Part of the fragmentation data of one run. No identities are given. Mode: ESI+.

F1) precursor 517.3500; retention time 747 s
#Ion m/z,Height
119.091,93
155.014,46
183.033,73
207.031,49
217.162,56
221.044,49
225.111,51
245.039,58
269.003,51
287.801,46
295.118,73
329.120,56
357.146,61
361.358,61
367.214,71
376.313,49
385.396,66
398.217,100
423.039,44
435.185,44
459.327,44
470.236,90
477.259,49
477.336,49
492.237,44
500.456,56

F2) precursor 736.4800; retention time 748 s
#Ion m/z,Height
87.047,50
283.081,50
395.102,81
395.166,53
410.191,56
438.442,56
449.305,53
482.414,100
550.334,61
622.308,50
637.566,78
637.937,69
678.456,50
697.395,100
698.089,67
713.780,72
719.401,56

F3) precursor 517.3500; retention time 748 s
#Ion m/z,Height
83.089,59
107.094,34
223.137,43
233.068,30
249.097,39
275.207,33
278.198,33
301.140,33
311.156,33
314.135,34
315.184,33
376.213,49
405.955,49
438.702,33
458.284,70
459.077,100
476.437,43

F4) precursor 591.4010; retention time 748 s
#Ion m/z,Height
90.977,49
127.067,46
169.123,46
195.069,51
195.103,51
221.111,56
264.027,59
266.151,69
278.176,62
279.154,46
295.114,54
298.182,46
311.000,51
392.250,46
439.915,77
450.380,46
450.936,62
461.344,54
487.417,62
487.823,85
489.373,100
507.341,64
538.778,69
543.411,62

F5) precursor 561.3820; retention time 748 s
#Ion m/z,Height
109.106,88
172.071,92
180.956,77
198.858,77
202.190,92
202.229,73
215.147,81
223.039,81
271.995,77
274.156,73
298.976,77
304.171,81
308.991,100
343.037,77
358.201,73
395.218,88
409.233,69
430.222,73
437.308,81
439.800,81
520.379,77
539.362,88
552.853,69

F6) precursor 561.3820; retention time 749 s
#Ion m/z,Height
116.066,22
151.096,23
172.126,23
179.108,100
184.072,22
224.104,30
250.912,22
251.127,33
259.181,29
262.928,23
283.838,26
284.986,28
287.129,40
289.150,23
369.320,22
382.372,22
385.275,33
387.232,26
407.298,24
409.217,29
470.141,23
495.394,26
502.413,28
515.282,27
561.377,99

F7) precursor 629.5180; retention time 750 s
#Ion m/z,Height
89.059,11
132.984,12
133.089,9
164.924,9
243.170,20
262.179,9
292.197,100
292.212,46
293.161,11
337.203,12
355.187,24
377.223,22
393.295,16
486.878,10
546.943,10
589.190,10
611.522,10

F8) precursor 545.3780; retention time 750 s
#Ion m/z,Height
126.088,40
227.217,24
230.092,19
231.177,19
256.270,19
257.158,31
285.183,22
292.199,49
295.171,21
303.224,23
318.961,31
362.261,19
389.128,19
413.281,20
433.383,19
439.238,19
477.039,31
484.325,27
496.315,31
505.303,45
509.317,19
510.460,100

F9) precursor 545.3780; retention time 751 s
#Ion m/z,Height
149.130,8
151.112,8
165.084,10
176.027,9
227.128,7
247.214,9
251.026,14
259.077,8
267.180,10
279.156,7
285.287,27
290.999,9
301.188,8
311.125,11
315.119,8
343.017,9
427.046,13
435.010,9
441.387,8
454.283,9
464.196,8
500.206,12
502.819,12
504.297,8
509.317,7
510.467,22
530.087,10
545.385,100

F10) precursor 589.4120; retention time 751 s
#Ion m/z,Height
173.055,31
205.060,39
252.986,69
278.182,37
302.191,40
315.120,30
335.250,58
337.039,39
374.309,27
429.267,27
431.357,30
515.516,40
540.718,58
549.371,49
555.829,61
572.277,100
572.457,45
573.471,57

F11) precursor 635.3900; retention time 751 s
#Ion m/z,Height
121.061,35
151.112,24
249.145,25
260.912,100
297.203,27
321.791,26
362.941,21
363.919,23
433.772,30
437.276,21
492.331,21
512.919,23
552.338,32
570.572,23
591.368,31
608.364,46
614.122,39
633.602,26

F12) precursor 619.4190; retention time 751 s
#Ion m/z,Height
139.068,28
214.989,31
223.125,28
225.095,42
265.181,31
286.104,28
304.323,28
325.140,42
349.239,66
421.225,67
442.857,30
468.155,30
474.800,28
523.607,28
530.285,28
552.130,31
559.412,37
559.571,37
574.057,33
574.386,30
604.198,100

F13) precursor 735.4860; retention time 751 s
#Ion m/z,Height
89.061,13
165.166,14
184.077,38
309.283,23
363.219,14
365.188,13
399.109,12
401.133,12
407.208,13
435.155,18
459.356,18
488.121,12
512.894,12
517.805,12
522.890,16
528.293,13
550.500,39
593.321,24
602.719,27
623.426,37
653.957,16
654.972,12
681.266,16
688.407,20
689.220,14
694.025,17
717.450,16
735.481,100

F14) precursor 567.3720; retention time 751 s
#Ion m/z,Height
89.064,21
103.076,21
138.094,43
171.104,25
181.114,23
245.095,21
278.194,24
297.102,36
301.073,26
308.066,34
308.903,22
327.170,64
347.144,21
364.706,30
388.190,23
390.970,21
421.322,26
424.266,21
441.305,23
468.244,100
483.313,44
492.307,22
525.374,39
526.336,28
527.283,97
528.291,22
549.474,21
557.455,26

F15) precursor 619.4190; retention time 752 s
#Ion m/z,Height
186.906,12
189.049,10
241.166,12
244.163,8
261.105,8
290.988,10
319.237,8
377.163,8
405.125,10
408.311,9
517.049,13
573.359,10
573.492,8
574.973,9
577.435,8
579.234,7
579.299,7
579.372,17
585.857,13
591.217,10
603.701,8
619.426,100

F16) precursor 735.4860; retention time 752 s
#Ion m/z,Height
195.121,50
269.082,71
365.234,58
500.232,50
539.105,50
608.010,79
610.054,63
614.811,53
622.824,53
643.815,47
689.409,100
706.424,63

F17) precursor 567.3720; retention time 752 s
#Ion m/z,Height
100.031,59
137.065,89
156.105,92
160.080,100
161.018,62
186.116,76
263.267,59
277.166,51
277.176,51
303.315,70
327.192,95
339.251,51
357.163,76
359.102,57
413.947,57
415.283,81
436.965,76
445.816,51
463.095,65
468.166,89
471.086,62
475.236,59
483.150,65
491.297,65
520.353,68
522.165,78
527.267,54
550.447,59

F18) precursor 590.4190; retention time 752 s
#Ion m/z,Height
192.938,23
202.057,31
258.025,36
259.125,22
272.026,23
278.181,43
278.196,100
279.176,23
282.140,57
299.085,33
306.246,27
334.204,22
379.102,65
383.215,23
391.206,23
428.047,37
447.342,40
469.438,26
514.347,23
560.352,33
575.302,33
580.351,22

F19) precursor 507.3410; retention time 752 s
#Ion m/z,Height
140.068,39
151.148,39
185.898,100
186.134,45
195.106,71
223.088,37
234.984,49
237.115,41
313.289,51
334.205,45
353.428,69
364.177,37
367.797,39
404.143,47
426.304,73
467.354,41

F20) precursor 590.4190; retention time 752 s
#Ion m/z,Height
105.075,54
216.918,51
229.085,64
233.235,72
236.131,46
254.252,51
278.173,46
327.247,46
333.181,51
334.250,100
401.214,67
431.266,72
461.319,87
470.416,49
488.918,54
491.847,51
531.456,72
545.154,46
555.343,59

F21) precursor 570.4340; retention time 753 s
#Ion m/z,Height
89.063,100
91.081,44
133.088,45
134.090,65
140.112,55
213.108,35
239.030,47
249.055,33
256.941,33
265.157,33
313.224,33
320.137,76
359.210,58
371.233,33
371.252,33
372.227,89
383.324,36
453.318,47
511.521,44

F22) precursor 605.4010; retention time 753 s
#Ion m/z,Height
175.966,56
217.126,54
238.257,37
265.120,37
273.062,32
297.081,39
327.169,44
329.964,35
362.249,37
407.255,33
433.085,49
438.261,72
447.309,44
450.274,100
491.106,32
501.322,33
561.368,53
564.937,65
565.359,44
565.404,74
588.218,40

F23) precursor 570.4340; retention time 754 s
#Ion m/z,Height
89.062,100
121.061,42
123.040,39
133.084,65
133.095,32
221.075,39
240.150,35
291.199,33
313.010,32
330.182,35
333.220,32
352.178,35
371.222,58
371.238,38
383.177,39
458.337,67
493.310,33
512.997,35
526.367,35
529.394,32
532.115,32
562.348,40

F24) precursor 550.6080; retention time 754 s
#Ion m/z,Height
103.074,52
121.103,75
130.944,92
138.096,100
139.143,45
238.191,67
294.805,45
301.739,50
322.235,60
335.957,55
351.277,100
367.249,45
393.230,55
395.219,47
395.241,45
408.105,45
419.281,65
432.157,75
463.248,60
487.030,62
491.142,45
507.331,55
510.327,55
534.378,52

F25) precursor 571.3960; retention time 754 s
#Ion m/z,Height
95.073,77
133.086,100
167.117,47
183.165,42
220.055,42
224.133,47
227.176,49
235.040,42
239.059,44
290.163,58
298.145,44
319.197,51
325.212,56
337.099,49
371.227,44
379.126,56
413.326,44
451.273,56
530.370,79
540.283,42
555.585,79

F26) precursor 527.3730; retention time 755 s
#Ion m/z,Height
89.056,28
133.089,72
137.100,28
139.072,30
198.860,30
268.863,36
269.152,36
283.168,28
328.259,36
401.095,33
416.723,31
495.237,28
500.278,30
500.297,100
501.326,48

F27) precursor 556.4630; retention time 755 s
#Ion m/z,Height
89.059,44
140.954,93
211.002,100
223.074,47
229.139,64
231.057,51
244.868,44
249.141,40
257.135,42
263.178,44
279.093,42
357.288,40
358.202,40
358.278,44
371.219,51
376.139,42
429.147,62
453.149,62
483.366,58
494.091,69
509.364,56
510.990,40
516.014,47
540.449,47

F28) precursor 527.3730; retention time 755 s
#Ion m/z,Height
66.075,46
80.946,32
167.926,36
176.042,41
229.081,80
269.146,52
272.315,48
286.967,43
289.177,34
324.014,36
371.806,34
391.122,48
467.320,100
486.233,36
487.325,36
496.341,46
500.289,32

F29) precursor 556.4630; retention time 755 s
#Ion m/z,Height
91.074,50
132.968,53
133.095,56
135.080,58
145.998,50
161.049,67
163.018,69
177.107,86
217.091,61
217.783,56
252.118,69
263.015,50
273.185,61
283.848,81
287.120,50
305.139,53
369.231,50
372.234,83
389.093,53
474.977,75
510.243,67
510.361,50
515.319,50
516.266,56
525.108,53
541.329,50
551.440,100

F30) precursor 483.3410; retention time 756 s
#Ion m/z,Height
89.061,33
89.067,22
90.062,11
133.082,11
134.084,14
169.128,12
171.014,17
181.086,11
205.198,11
211.035,12
279.123,12
281.163,11
284.141,17
297.109,13
311.052,24
393.057,28
412.053,12
424.301,15
442.301,100
442.333,15
443.303,22
443.348,18

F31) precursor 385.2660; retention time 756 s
#Ion m/z,Height
93.054,58
102.010,61
121.102,61
175.143,76
195.102,82
209.079,55
215.136,55
242.242,58
247.850,100
255.097,64
269.044,70
298.105,79
342.231,61
345.285,67
367.249,55
371.441,55

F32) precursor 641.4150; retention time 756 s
#Ion m/z,Height
108.084,33
126.976,39
226.952,43
231.034,25
283.263,36
308.957,28
382.769,25
390.087,35
410.233,28
410.813,25
419.335,28
435.274,39
439.990,26
442.240,100
471.794,35
500.377,33
503.160,43
506.359,32
517.263,35
522.300,44
549.262,26
551.979,29
557.318,32
595.535,29
619.368,25
634.370,33

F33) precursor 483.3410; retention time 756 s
#Ion m/z,Height
80.945,19
107.967,18
134.083,63
142.154,26
142.959,37
173.086,35
200.204,25
210.199,18
228.137,27
284.083,22
316.157,18
319.136,20
322.162,20
340.233,20
355.125,19
385.215,18
399.216,22
409.220,22
442.311,68
443.305,55
443.363,27
449.237,20
465.301,18
483.345,100

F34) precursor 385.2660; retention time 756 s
#Ion m/z,Height
99.046,46
109.022,42
115.097,52
123.045,42
133.060,52
160.996,37
183.113,37
202.124,56
215.139,44
243.132,58
254.999,37
266.143,40
283.139,100
308.231,62
311.151,40
337.219,42
367.286,42
368.254,37

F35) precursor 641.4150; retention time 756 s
#Ion m/z,Height
89.062,50
272.890,67
315.036,74
315.070,81
320.145,79
355.079,48
412.107,43
420.960,43
450.673,60
559.921,43
583.150,48
593.409,43
600.342,45
600.374,43
601.404,43
619.610,100
625.483,57

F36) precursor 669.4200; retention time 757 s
#Ion m/z,Height
137.138,15
180.152,48
223.088,13
225.881,13
245.107,24
281.049,9
411.357,12
441.362,12
451.318,19
498.185,10
546.554,10
554.403,10
606.361,9
624.281,12
656.848,9
669.429,100

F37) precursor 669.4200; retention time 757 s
#Ion m/z,Height
163.152,6
253.040,7
261.143,5
327.155,5
385.191,5
437.263,5
495.869,5
529.326,5
607.238,5
625.358,7
628.045,6
652.428,6
653.469,5
669.427,100

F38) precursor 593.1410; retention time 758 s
#Ion m/z,Height
73.054,8
194.093,5
221.086,24
222.086,13
266.986,9
267.000,28
268.003,15
281.057,27
308.032,6
309.945,5
323.275,9
339.098,5
355.072,100
356.054,5
356.067,20
356.081,21
372.093,6
401.999,6
408.125,5
429.245,6
438.238,8
493.933,5
511.240,5
518.765,6
530.340,5
553.174,5
566.377,5
572.025,9

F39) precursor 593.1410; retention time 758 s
#Ion m/z,Height
74.052,6
131.036,5
149.095,5
221.087,14
223.098,5
266.996,44
268.997,5
281.046,5
281.058,14
310.304,6
322.233,5
326.971,11
354.838,9
355.069,100
356.061,5
356.087,15
357.072,5
400.982,18
400.997,19
413.213,8
416.066,8
439.285,5
450.357,7
470.856,10
476.292,8
476.936,8
547.416,5
565.277,5

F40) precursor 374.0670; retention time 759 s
#Ion m/z,Height
73.046,7
73.051,15
74.047,8
95.089,4
203.063,5
217.087,9
225.054,6
245.069,4
250.971,4
251.967,18
254.963,5
256.191,9
256.198,4
266.990,4
266.999,10
267.997,100
268.011,37
268.995,19
269.992,13
270.974,6
284.055,9
285.045,4
291.082,7
315.201,6
356.068,37
357.074,19
357.337,8
359.067,7

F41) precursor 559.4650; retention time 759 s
#Ion m/z,Height
89.065,7
131.094,3
222.151,100
223.140,5
223.156,15
236.139,3
254.910,3
255.931,4
263.155,3
499.297,3
519.253,3
519.268,7
519.308,4
531.315,3
559.473,3

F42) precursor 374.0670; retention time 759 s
#Ion m/z,Height
73.046,15
73.050,5
74.043,4
122.074,8
145.102,6
165.034,4
205.195,5
214.070,5
216.141,7
230.106,4
231.069,11
239.140,5
251.965,12
267.000,19
267.007,37
267.997,74
269.002,100
270.000,13
301.204,6
316.130,5
328.202,10
341.018,5
346.196,5
356.051,5
356.074,40
357.066,6
357.096,5
358.274,10

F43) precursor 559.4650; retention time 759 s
#Ion m/z,Height
197.085,13
206.154,5
211.207,6
221.074,4
222.146,100
223.130,5
231.221,9
247.131,8
319.131,6
341.024,7
360.289,7
374.221,5
459.216,7
471.329,4
489.285,9
495.118,7
504.024,6
511.572,11
519.246,5
519.263,16
520.265,6

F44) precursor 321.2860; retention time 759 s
#Ion m/z,Height
55.054,10
67.055,8
69.069,14
69.074,21
79.054,8
81.070,50
83.086,39
85.104,10
93.067,16
95.087,100
97.068,11
97.102,41
107.090,15
109.100,30
109.107,30
111.113,10
111.119,12
121.102,48
123.116,21
123.125,10
135.120,21
137.133,8
149.135,13
265.014,9
265.025,17
281.045,16
281.058,21
303.309,19

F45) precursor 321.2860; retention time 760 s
#Ion m/z,Height
55.053,8
67.054,6
69.071,46
71.085,4
77.042,5
79.054,11
79.058,4
81.071,48
83.087,51
91.057,13
93.069,12
93.076,5
95.087,100
97.103,50
107.087,41
109.098,26
109.105,47
111.079,13
111.120,9
121.103,45
123.118,18
135.119,46
149.132,10
151.147,5
177.162,4
265.024,10
281.051,19
303.314,14

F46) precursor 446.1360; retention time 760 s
#Ion m/z,Height
98.958,78
164.051,71
174.195,59
207.035,71
209.038,49
236.149,59
241.092,51
250.141,49
282.969,46
305.156,49
310.263,90
331.351,80
341.018,49
342.020,100
342.034,73
343.024,73
344.246,61
360.134,51
389.268,44
405.247,49
405.319,68
418.229,73

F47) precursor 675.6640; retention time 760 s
#Ion m/z,Height
303.307,9
321.317,17
338.342,100
339.346,18

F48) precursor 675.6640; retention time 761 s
#Ion m/z,Height
303.307,5
304.314,2
321.317,17
338.342,100
339.346,16

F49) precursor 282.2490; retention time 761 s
#Ion m/z,Height
67.053,23
69.067,35
69.074,53
70.075,17
71.091,13
81.067,11
81.075,37
83.086,12
93.068,13
95.086,100
97.064,16
97.101,19
107.077,16
107.090,47
111.117,20
114.098,13
121.103,40
125.092,11
128.105,18
135.114,37
139.111,24
156.979,11
163.150,13
164.154,16
169.159,11
198.221,15
240.267,21
265.257,20

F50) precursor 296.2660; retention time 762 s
#Ion m/z,Height
71.048,26
71.094,47
72.043,24
72.084,74
78.987,23
79.054,23
98.111,24
99.049,30
111.084,36
111.117,69
114.090,24
114.096,89
131.011,24
135.120,100
149.138,35
157.163,83
163.148,38
179.065,26
216.967,52
224.118,30
233.137,29
239.252,28
240.278,35
254.305,38
255.256,52
256.264,58
261.268,27
278.279,28

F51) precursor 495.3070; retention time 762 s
#Ion m/z,Height
117.001,5
131.076,5
133.084,6
133.091,4
188.037,4
195.117,4
271.077,9
280.179,9
281.028,4
283.181,4
292.730,4
317.062,4
323.191,10
341.056,4
346.217,4
382.798,7
383.206,100
384.211,11
384.223,25
413.302,4
413.332,18
439.257,4
440.447,5
450.105,6
450.310,11
455.311,5
455.342,54
455.358,68

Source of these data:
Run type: blank
Project: CoverCrop RootExudates LCMS/MS DDA
